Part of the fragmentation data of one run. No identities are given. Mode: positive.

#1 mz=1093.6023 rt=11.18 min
          mz    Intensity
     70.0645          223
    199.1074          156
    227.1019          439
    229.1180          135
    247.1292          139
    344.1820          999
    455.2646          178
    583.3227          321
    638.3470          162
    926.4873          589
    927.4913          265
    933.5320          183
   1032.5966          126
   1093.6006          826

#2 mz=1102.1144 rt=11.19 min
          mz    Intensity
     70.0640          262
    199.1081          295
    200.1399          208
    227.1013          207
    344.1827          880
    583.3223          258
    926.4879          570
    927.4860          209
    990.5339          185
    991.0344          206
   1032.5923          211
   1093.1000          614
   1093.6002          999
   1094.1063          399

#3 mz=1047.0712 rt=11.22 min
          mz    Intensity
     70.0636          260
     72.0798          102
    183.1491          101
    211.1427          141
    229.1171          104
    308.1991          120
    583.3217           83
    926.4863          113
    991.0316          137
    991.5452           83
   1037.0864          395
   1037.5847          245
   1038.0790           98
   1047.0708          999

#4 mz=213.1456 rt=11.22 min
          mz    Intensity
     86.0994          209
    117.0555          146
    130.0641          109
    132.0468          134
    142.0669          134
    152.1143          146
    167.0615           96
    167.1461          159
    169.0755          414
    170.0836          999
    172.0814          167
    173.1052           96
    198.0792          430
    213.1485          109

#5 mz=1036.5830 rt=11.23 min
          mz    Intensity
     70.0644          218
     72.0796           88
    199.1071          151
    227.1030          192
    342.1823          108
    344.1824          600
    345.1843          137
    454.2267           82
    583.3237          145
    638.3481          110
    751.4319          101
    926.4849          371
    927.4888          137
   1036.5859          999

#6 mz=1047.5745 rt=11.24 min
          mz    Intensity
     70.0640          291
     86.0957           65
    183.1506           66
    199.1064           75
    211.1444           69
    227.1027           76
    308.1959           80
    344.1813          179
    537.3039          112
    818.9454           66
    990.5296           93
    991.0321           81
   1037.5847           93
   1047.5708          999

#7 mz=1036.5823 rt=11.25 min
          mz    Intensity
     70.0650          191
    199.1073          205
    227.1026          430
    229.1181          253
    342.1818          132
    344.1809          999
    345.1843          167
    455.2654          228
    583.3237          231
    584.3234          136
    751.4290          173
    926.4880          360
    927.4924          172
   1036.5822          624

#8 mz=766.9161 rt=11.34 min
          mz    Intensity
     70.0644          999
    120.0826          235
    169.1333          519
    195.1144          195
    197.1279          190
    217.1334          343
    292.1271          208
    310.1404          242
    344.1821          448
    409.2031          211
    508.2771          355
    583.3246          300
    607.3436          508
    608.3471          254

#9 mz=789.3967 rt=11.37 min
          mz    Intensity
     70.0651          283
     72.0790          157
     86.0967          162
    167.1206          143
    169.1347          135
    213.1256          127
    245.1241          127
    308.1978          143
    342.1846          132
    344.1812          303
    558.3083          173
    655.3430          140
    787.8907          204
    789.3989          999

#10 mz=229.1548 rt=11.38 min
          mz    Intensity
     55.0221          186
     92.0490          140
    116.0743          203
    120.0462          487
    130.0669          402
    154.0704          169
    158.0609          224
    159.0683          999
    173.0797          148
    174.0854          161
    181.0778          131
    181.0964          131
    184.0716          224
    199.0974          131

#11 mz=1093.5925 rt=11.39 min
          mz    Intensity
     70.0648          279
    227.1022          562
    229.1175          202
    314.1872          170
    331.1602          187
    344.1818          999
    345.1879          288
    583.3208          425
    585.3188          173
    610.3482          199
    638.3454          331
    926.4883          833
    927.4879          425
   1093.5948          533

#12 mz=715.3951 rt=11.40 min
          mz    Intensity
     70.0641          999
     71.0694          148
     86.0956          175
    120.0791          228
    136.0753          170
    147.0787          140
    171.1490          154
    183.1522          225
    229.1534          580
    233.1284          132
    383.2272          268
    413.2531          164
    430.6841          132
    642.3641          148

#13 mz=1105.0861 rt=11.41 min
          mz    Intensity
     71.0666          150
    201.1208          197
    245.1098          171
    344.1839          423
    455.2679          190
    583.3188          215
    638.3510          204
    698.8730          241
    819.4458          273
    959.9816          153
    990.5537          255
    991.0298          387
   1027.9635          179
   1105.0848          999

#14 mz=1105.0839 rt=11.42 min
          mz    Intensity
    169.1236          192
    195.1102          188
    201.1191          299
    251.1395          184
    344.1802          311
    455.2615          229
    555.3254          221
    819.4551          344
    918.9689          180
    990.5295          356
    991.0277          274
   1054.5885          192
   1103.2485          201
   1105.0833          999

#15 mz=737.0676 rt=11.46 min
          mz    Intensity
     70.0651          505
     72.0797          999
    201.1228          220
    217.1331          175
    247.1423          194
    294.1802          304
    333.1725          175
    464.2476          179
    475.2445          285
    581.3289          190
    607.3091          190
    661.3456          213
    694.1874          175
    735.3737          201

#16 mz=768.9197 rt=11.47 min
          mz    Intensity
     70.0649          272
     84.0430          161
     86.0954          157
    120.0826          137
    127.0864          150
    155.0805          207
    211.1442          106
    217.1329          163
    228.1343          137
    245.1131          999
    246.1160          128
    344.1820          121
    611.3491          130
    710.4190          105

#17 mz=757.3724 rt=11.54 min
          mz    Intensity
     70.0645          999
     71.0665           46
     72.0808           55
    110.0708           44
    120.0828           54
    129.1010           42
    169.1357           43
    199.1097           68
    227.1030          294
    229.1182           87
    247.1297          100
    267.1343          103
    344.1805          519
    516.2467           42

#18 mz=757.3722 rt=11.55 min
          mz    Intensity
     70.0645          999
     71.0671           51
     84.0443           38
    102.0563           41
    136.0746           45
    155.0811           63
    199.1082           42
    227.1030          250
    229.1182           55
    267.1333          178
    270.1888           32
    344.1818          358
    345.1829          112
    414.2051           42

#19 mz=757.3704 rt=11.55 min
          mz    Intensity
     70.0642          999
     71.0676           36
     72.0795           57
     86.0964           59
    102.0525           40
    199.1063           79
    217.1356           55
    227.1017          169
    247.1267           39
    267.1334          192
    268.1374           73
    344.1810          363
    345.1875          102
    414.2026           79

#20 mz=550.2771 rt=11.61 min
          mz    Intensity
     70.0647          999
     71.0680           71
     72.0797          105
     86.0951           59
    116.0756           44
    183.1481           91
    213.0883           68
    230.1128          558
    231.1155          112
    252.1314           52
    337.2242          153
    359.1630           71
    506.2300           48
    507.2297           45

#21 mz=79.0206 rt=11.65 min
          mz    Intensity
     46.9936           81
     60.4831           33
     61.0096          121
     62.0180           77
     62.9897           88
     63.9970          999
     65.0013           33
     72.9895           23
     79.0208          549

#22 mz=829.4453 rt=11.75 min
          mz    Intensity
     60.0444          233
     70.0650          666
     72.0823          264
     84.0432          333
     86.0953          671
    127.0858          587
    155.0809          338
    199.1083          418
    344.1798          291
    345.1868          254
    347.1936          222
    722.3957          233
    815.9587          270
    829.4479          999

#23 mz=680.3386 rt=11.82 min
          mz    Intensity
     70.0648          899
    116.0687          165
    154.0528          107
    181.0965          100
    198.0502           97
    211.1448          438
    214.0610          999
    229.1566          178
    232.0713          157
    242.0583          197
    327.1450          852
    339.1641          126
    355.1385          170
    452.1951          107

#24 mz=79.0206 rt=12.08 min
          mz    Intensity
     46.9937           45
     58.9875           25
     61.0101          152
     62.0176          100
     62.9889           22
     63.9973          999
     79.0206          439

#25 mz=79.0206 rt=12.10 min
          mz    Intensity
     46.9934           56
     61.0104          121
     62.0182           80
     62.9896           46
     63.9973          999
     79.0208          522

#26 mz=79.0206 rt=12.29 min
          mz    Intensity
     46.9928           34
     48.9732           32
     60.4809           29
     61.0103          106
     62.0173           31
     62.9894           54
     63.9970          999
     79.0204          382

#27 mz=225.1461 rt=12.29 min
          mz    Intensity
     83.0842          569
    104.9591          482
    105.0455          482
    115.0515          413
    116.0500          999
    120.9555          448
    120.9999          724
    132.0488          396
    154.0672          396
    156.0823          569
    157.0177          637
    163.0711          569
    166.9783          551
    183.0807          482

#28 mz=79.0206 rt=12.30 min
          mz    Intensity
     45.9858           21
     46.9943           45
     47.9664           26
     50.9702           26
     61.0092           73
     62.0177          110
     62.9892           96
     63.9972          999
     65.4773           25
     79.0204          766

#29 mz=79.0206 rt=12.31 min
          mz    Intensity
     46.9939           60
     48.9739           45
     61.0105          121
     61.9761           22
     62.0169           49
     62.9890          152
     63.9972          999
     64.9954           46
     72.9899           35
     77.0381           24
     79.0207          670

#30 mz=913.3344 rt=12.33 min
          mz    Intensity
    343.0832          114
    344.0856           33
    369.0627          490
    370.0659           70
    468.1676          999
    469.1702          256
    470.1710           35

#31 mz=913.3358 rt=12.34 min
          mz    Intensity
    343.0837          129
    369.0629          465
    370.0659           57
    371.0596           25
    468.1674          999
    469.1704          230
    470.1671           36

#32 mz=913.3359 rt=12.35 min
          mz    Intensity
    343.0841          106
    344.0866           24
    369.0633          407
    370.0677           70
    468.1676          999
    469.1700          273
    470.1706           51

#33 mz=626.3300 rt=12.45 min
          mz    Intensity
     70.0643          847
     73.0835          111
    136.0626          139
    147.0639          105
    183.1493          250
    188.0453          999
    211.1456          309
    212.1494          111
    229.1539          294
    273.1339          145
    282.1327          127
    301.1280          359
    398.1825          121
    399.1905          223

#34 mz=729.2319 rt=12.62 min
          mz    Intensity
     56.9638          206
     70.9797          471
    185.0963          109
    193.0328          118
    223.0430          375
    225.0597          152
    239.0380          139
    241.0522          132
    269.0474          216
    275.0634          223
    499.1429          999
    500.1452          456
    517.1497          425
    518.1570          144

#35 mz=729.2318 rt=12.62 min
          mz    Intensity
     70.9792          291
    193.0336           64
    221.0273          249
    223.0433          238
    225.0580          123
    241.0520           79
    269.0475          134
    275.0649          347
    499.1422          999
    500.1465          412
    501.1505           75
    502.2603           64
    517.1521          297
    518.1613          118

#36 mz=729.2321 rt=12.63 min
          mz    Intensity
     70.9798          781
    193.0349          173
    197.0276          166
    221.0273          490
    223.0415          999
    224.0165          200
    224.0456          379
    225.0585          388
    241.0508          412
    269.0470          166
    275.0665          182
    499.1432          863
    500.1480          457
    517.1543          851

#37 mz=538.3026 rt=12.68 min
          mz    Intensity
     70.0642          195
    144.0813           81
    156.0781           97
    169.0767          999
    170.0789          168
    181.0966          163
    239.1540          125
    250.1780          433
    296.1725           97
    395.2314          300
    397.2361           78
    499.1464           77
    521.2710           75
    538.3010          177

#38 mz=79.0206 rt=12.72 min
          mz    Intensity
     45.9927           39
     46.9937           89
     48.9746           46
     51.4768           62
     60.9734           39
     61.0104          222
     62.0164           37
     62.9899           46
     63.9970          999
     79.0203          480

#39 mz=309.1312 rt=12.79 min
          mz    Intensity
     84.0450           66
    101.0641          165
    116.0579          127
    122.0109          114
    152.9503           79
    154.0702           66
    165.0897           91
    174.0336           94
    201.0919           91
    208.1375           81
    210.1028           74
    248.0917           86
    268.0064           68
    309.1294          999

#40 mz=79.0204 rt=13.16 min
          mz    Intensity
     61.0100          112
     62.0168          101
     62.9897           78
     63.9972          999
     74.4848           29
     79.0203          851

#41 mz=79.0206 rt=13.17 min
          mz    Intensity
     46.9934           31
     48.9733           30
     48.9792           20
     61.0096          132
     62.0176           51
     62.9899          125
     63.9970          999
     65.0008           32
     79.0208          271

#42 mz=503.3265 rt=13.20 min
          mz    Intensity
     67.0538           47
    130.0703           52
    146.0623           48
    149.0733           53
    159.0678          600
    160.0714          176
    172.0753          233
    173.0808          105
    184.0741           51
    186.0909          172
    244.1698          999
    245.1724          195
    260.1631          471
    261.1682          244

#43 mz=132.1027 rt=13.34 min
          mz    Intensity
     46.9861          160
     54.0094          104
     67.0539          142
     69.0675          142
     86.0957          999
     89.1164          170
     90.9907          101
    106.0663          139

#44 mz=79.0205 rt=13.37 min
          mz    Intensity
     46.9937          156
     48.9741           26
     59.9762           37
     60.4796           44
     61.0100          254
     62.9883           28
     63.9971          999
     77.0381           21
     79.0209          794

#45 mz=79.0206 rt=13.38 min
          mz    Intensity
     45.9852           21
     46.9933           50
     52.8422           21
     58.9877           24
     61.0109          127
     62.0165           38
     63.9972          999
     65.4772           21
     69.4849           32
     76.9971           23
     79.0211          506

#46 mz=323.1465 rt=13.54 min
          mz    Intensity
     55.0183          105
     86.0950           58
     99.0549           60
    120.9879           70
    123.0848          119
    152.9968           60
    182.1646           65
    185.1793           61
    190.9968           80
    193.0900           74
    242.1005           96
    251.1254           54
    295.0919           65
    323.1476          999

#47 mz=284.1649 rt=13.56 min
          mz    Intensity
     73.0207          133
    129.0563          162
    130.0679          136
    145.0551          442
    159.0686          232
    168.0758          159
    170.0653          173
    172.0767          435
    173.0772          217
    184.0775          431
    199.0597          155
    212.0699          151
    266.1512          192
    284.1624          999

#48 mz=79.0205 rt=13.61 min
          mz    Intensity
     46.9942           26
     48.9740           29
     50.9721           22
     61.0100          123
     62.0142           32
     62.9888           32
     63.9969          999
     64.1877           23
     64.9750           20
     65.4772           22
     69.4846           20
     79.0204          404

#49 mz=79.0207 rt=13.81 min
          mz    Intensity
     46.9942          192
     48.9726           23
     61.0098           46
     62.0175           43
     62.9890          173
     63.5025           27
     63.9968          999
     68.4992           52
     77.0428           23
     79.0214           32

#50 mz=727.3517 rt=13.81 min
          mz    Intensity
     70.0642          362
    116.0700          113
    183.1486          121
    211.1419          388
    233.0858          144
    261.0774          999
    262.0805          267
    263.0752           87
    326.2089          267
    374.1608          322
    375.1649          194
    402.1553          186
    403.1602          105
    499.2086          115

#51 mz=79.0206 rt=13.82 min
          mz    Intensity
     45.9851           49
     46.9941          206
     47.2079           35
     48.9748           68
     50.9726           72
     51.4757           40
     61.0100           48
     62.9882           74
     63.9973          999
     64.0534           29
     64.9952           52
     79.0203          497

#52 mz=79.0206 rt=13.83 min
          mz    Intensity
     46.9939          208
     48.9739           55
     58.9874           61
     61.0106           58
     63.9973          999
     64.0218           59
     74.9382           34
     79.0211          150

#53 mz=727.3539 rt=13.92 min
          mz    Intensity
     70.0640          603
     84.0794          115
    116.0712          380
    164.9212          121
    183.1505          562
    187.0612          137
    211.1452          533
    233.0826          156
    261.0769          999
    342.8481          118
    374.1571          300
    402.1560          220
    499.2071          118
    613.0800          121

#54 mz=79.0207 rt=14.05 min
          mz    Intensity
     45.9847           85
     46.9946          285
     48.9735          255
     51.0226           88
     61.0090           79
     61.9818           55
     62.9894          398
     63.9969          999
     64.9663           61

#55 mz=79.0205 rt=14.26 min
          mz    Intensity
     46.9938           63
     48.9728           50
     61.0099          190
     62.9893           86
     63.9972          999
     64.9976           29
     65.4787           51
     79.0214          218

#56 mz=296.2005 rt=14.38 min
          mz    Intensity
     55.0532          144
     69.0688          133
     70.0634          144
     74.0582          124
     84.0427          103
    109.0995          103
    130.0639          413
    159.0680          987
    160.0746          192
    172.0769          999
    213.0796          109
    240.1338          121
    240.1465          133
    296.1982          645

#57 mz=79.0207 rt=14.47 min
          mz    Intensity
     45.9863           35
     46.9942          179
     51.4750           61
     60.9722           62
     61.0101          265
     62.9901           62
     63.9969          999
     64.5050           22
     64.6999           24
     64.9957           22
     65.4812           94
     79.0219          131

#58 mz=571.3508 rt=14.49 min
          mz    Intensity
     78.0360           53
    125.0836           56
    132.0810           49
    146.0641          141
    158.0632           98
    159.0689          139
    171.0986           49
    184.0759          232
    185.0835           49
    186.0596           51
    198.0916          191
    212.1058           61
    286.1799          999
    287.1796          170

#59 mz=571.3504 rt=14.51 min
          mz    Intensity
     68.0562           46
    130.0678           43
    156.0796           54
    158.0608           54
    159.0699           69
    175.0589           41
    183.0677           61
    184.0773           92
    185.0824           88
    198.0922          202
    212.1035           46
    226.1208           45
    286.1793          999
    287.1831          176

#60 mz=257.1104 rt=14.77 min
          mz    Intensity
     77.0370          129
    110.1070          100
    120.0450          113
    130.0645          266
    141.0585          149
    154.0650          292
    156.0676          163
    158.0606          100
    169.0752          113
    174.0439          106
    179.0588          143
    198.9296          116
    214.0545          249
    257.1101          999

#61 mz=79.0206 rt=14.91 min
          mz    Intensity
     46.9948          164
     48.9728          211
     55.6678           42
     59.9754           88
     60.9723          114
     61.0096          169
     62.0176           99
     62.9892          172
     63.9970          999
     64.9961           94
     79.0206          481

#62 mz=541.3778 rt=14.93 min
          mz    Intensity
    159.0684          327
    160.0729           33
    168.0808           51
    172.0761          195
    173.0812           39
    184.0759          424
    185.0827          263
    186.0898           94
    198.0916           28
    270.1852          999
    271.1886          242
    272.2004          919
    273.2041          110

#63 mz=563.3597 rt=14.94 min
          mz    Intensity
    184.0094           24
    272.2017           22
    292.1674          877
    293.1715          252
    294.1828          999
    294.2290           24
    295.1868           58
    383.8449           22

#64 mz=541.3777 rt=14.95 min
          mz    Intensity
    159.0681          346
    160.0735           35
    168.0807           42
    172.0759          174
    173.0821           31
    184.0760          305
    185.0829          177
    186.0898           47
    198.0918           20
    270.1851          607
    271.1886          137
    272.2006          999
    273.2041           94

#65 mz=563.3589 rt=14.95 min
          mz    Intensity
    142.0307           28
    160.0724           31
    172.0793           22
    173.0777           24
    214.9227           27
    226.9480           48
    272.2003           25
    273.2032           44
    274.2096           37
    292.1661          902
    293.1699          262
    294.1818          999
    294.9573           21
    295.1845          157

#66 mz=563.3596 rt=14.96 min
          mz    Intensity
    159.0689           40
    272.1986           80
    289.1992           24
    292.1669          509
    293.1716          177
    294.1831          999
    295.1859          126

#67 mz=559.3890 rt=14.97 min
          mz    Intensity
    144.0441           36
    159.0683          464
    160.0732           74
    172.0760          183
    173.0810           42
    184.0761          108
    186.0910           55
    270.1853          173
    271.1881           76
    272.2009          999
    273.2052          188
    288.1959          433
    289.1985          153
    292.1669           41

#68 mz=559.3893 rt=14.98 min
          mz    Intensity
    159.0681          401
    160.0720           70
    162.0548           32
    172.0762          123
    173.0832           26
    184.0752           39
    186.0913           70
    270.1848          142
    271.1894           39
    272.2008          999
    273.2039          157
    288.1960          459
    289.1990           73
    292.1656           40

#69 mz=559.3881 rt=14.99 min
          mz    Intensity
    130.0645           34
    159.0684          482
    160.0727           60
    172.0760          158
    184.0767           41
    185.0837           71
    186.0910           90
    270.1837          165
    271.1898           38
    272.2010          999
    273.2046          237
    288.1963          576
    289.1973          144
    292.1692           30

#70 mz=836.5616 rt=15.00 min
          mz    Intensity
    292.1668          164
    293.1711           32
    294.1823          999
    295.1861          180
    296.1886           38
    312.1961           23
    565.3745           40

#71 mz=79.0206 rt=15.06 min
          mz    Intensity
     46.9934           90
     47.0388           20
     50.9710           70
     60.9722           60
     61.0107           67
     62.9903          165
     63.9971          999
     65.4777           55
     79.0209          260

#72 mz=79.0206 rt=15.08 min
          mz    Intensity
     46.9939          122
     48.9743          102
     60.4792           25
     62.0172          183
     63.9970          999
     64.4830           43
     79.0206          586

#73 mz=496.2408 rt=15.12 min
          mz    Intensity
     81.0653          152
     82.9799           92
    110.0723           81
    124.9377          296
    126.9393           54
    167.9776          312
    176.9888           68
    183.1056           54
    185.0785           92
    185.9896          114
    206.0256           62
    224.1266           87
    226.9515           54
    496.2420          999

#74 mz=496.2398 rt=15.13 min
          mz    Intensity
     90.9757           72
    118.0567           68
    124.9372          290
    167.9805          235
    173.1343           64
    174.9636           61
    177.1131           64
    185.9907          165
    191.0787           59
    226.9521           94
    263.1571           61
    322.9280           57
    382.1724           57
    496.2423          999

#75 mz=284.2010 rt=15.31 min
          mz    Intensity
     92.0720           39
    105.0341           39
    129.0744           40
    130.0677           59
    141.0671           38
    145.0536           87
    154.0672           72
    158.0599           80
    159.0683           87
    167.0682           55
    172.0768          123
    183.0671          156
    184.0757          180
    284.2004          999

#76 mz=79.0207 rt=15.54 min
          mz    Intensity
     46.9934           76
     61.0099           58
     62.0177           78
     62.9877           38
     63.9969          999
     71.9877          101
     79.0226          174

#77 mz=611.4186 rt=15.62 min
          mz    Intensity
     55.0530          135
    159.0675          851
    160.0740          200
    172.0761          612
    173.0834          219
    183.0692          125
    186.0942           94
    188.0672           86
    198.0911          120
    212.1063           86
    287.1318           84
    298.2169          999
    299.2209          101
    314.2119          870

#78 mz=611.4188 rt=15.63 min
          mz    Intensity
     69.0682           78
    120.0442           76
    158.0595          158
    159.0684          739
    172.0757          536
    173.0829          183
    184.0777           99
    186.0914          128
    245.1122           84
    298.2151          889
    299.2185          134
    313.1565           81
    314.2104          999
    315.2152          102

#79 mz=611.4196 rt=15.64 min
          mz    Intensity
     86.9737           52
    145.0522           48
    159.0684          766
    160.0762           80
    172.0760          592
    173.0837           63
    175.0618           50
    184.0775           57
    186.0899           52
    210.0917           51
    298.2170          999
    299.2178          106
    314.2113          516
    315.2135           82

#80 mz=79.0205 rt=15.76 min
          mz    Intensity
     46.9938          117
     48.9726           32
     58.9878           36
     61.0102           48
     62.0189           47
     63.9970          999
     65.4802           43
     69.4900           35
     79.0206          883

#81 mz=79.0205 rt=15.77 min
          mz    Intensity
     46.9940          111
     47.0333           46
     61.0095          290
     62.0177           83
     63.9971          999
     79.0202          316

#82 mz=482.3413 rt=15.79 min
          mz    Intensity
     71.0847           39
     91.0536           33
     93.0700           38
    115.0527           36
    121.1023           76
    133.1020           72
    147.1155           51
    187.1129           32
    189.1039           28
    203.1438          120
    219.1743          999
    220.1774          195
    233.1323           28
    264.1744           62

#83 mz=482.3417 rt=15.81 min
          mz    Intensity
     67.0533           44
     91.0550           36
    117.0712           52
    121.1028           42
    133.1006           51
    147.1170           41
    161.1322           49
    188.1170           47
    192.0840           36
    203.1435          244
    204.1451           56
    219.1743          999
    220.1770          182
    264.1738          166

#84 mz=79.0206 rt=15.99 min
          mz    Intensity
     46.9930          129
     56.9640           80
     57.9341           38
     61.0099          104
     61.9724          102
     62.0188          110
     63.9973          999
     64.0122          145
     65.0012           99
     79.0209          582

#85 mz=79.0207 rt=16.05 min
          mz    Intensity
     45.9731           74
     46.9938          351
     47.9675           39
     47.9963           54
     48.9735          161
     48.9912           25
     61.0101           67
     62.0189           52
     62.9888           99
     63.9966          999

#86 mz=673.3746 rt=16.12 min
          mz    Intensity
     81.0351           48
     85.0277           92
     89.0590           52
    230.0518           44
    256.9398           43
    278.8692           47
    281.0116           48
    315.1068           49
    381.2583           77
    382.2637           87
    503.2465          101
    504.2403           71
    527.3173           94
    673.3729          999

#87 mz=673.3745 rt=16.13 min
          mz    Intensity
     85.0262           31
     90.9774           23
     94.0740           23
    124.9910           24
    144.0758           26
    315.1064           86
    316.1075           47
    333.1140           35
    381.2609           57
    382.2580           23
    503.2489          107
    504.2458           31
    527.3182           54
    673.3737          999

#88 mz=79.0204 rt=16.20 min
          mz    Intensity
     46.9944           80
     48.9738           31
     61.0116          122
     62.0184           66
     62.9914           87
     63.9974          999
     64.9711           37
     64.9948           26
     65.0012           25
     69.4860           41
     79.0207          508

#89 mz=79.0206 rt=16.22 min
          mz    Intensity
     46.9947          129
     47.2568           50
     48.9725           61
     61.0111          228
     62.0188          124
     62.9917          110
     63.9972          914
     79.0209          999

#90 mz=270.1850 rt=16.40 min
          mz    Intensity
     92.0645          158
    109.1039           89
    156.0805          101
    159.0692          280
    167.0031          116
    167.0697           56
    168.0820          149
    169.0875          107
    175.1111           98
    184.0761          722
    185.0816          265
    186.7985           56
    198.0932          137
    270.1851          999

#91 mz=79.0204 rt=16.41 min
          mz    Intensity
     48.9727           60
     58.9875           44
     61.0088          113
     62.0185          119
     62.9899           58
     63.9975          999
     79.0211          611

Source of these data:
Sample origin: Pseudomonas aeruginosa
Acquired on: timsTOF Pro
Material: bacterial cell pellet
Time: grown to OD600 about 2
Strain: isolate ZG302383
Extract: methanol
Method: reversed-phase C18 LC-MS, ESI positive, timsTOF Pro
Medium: LB medium
Dataset: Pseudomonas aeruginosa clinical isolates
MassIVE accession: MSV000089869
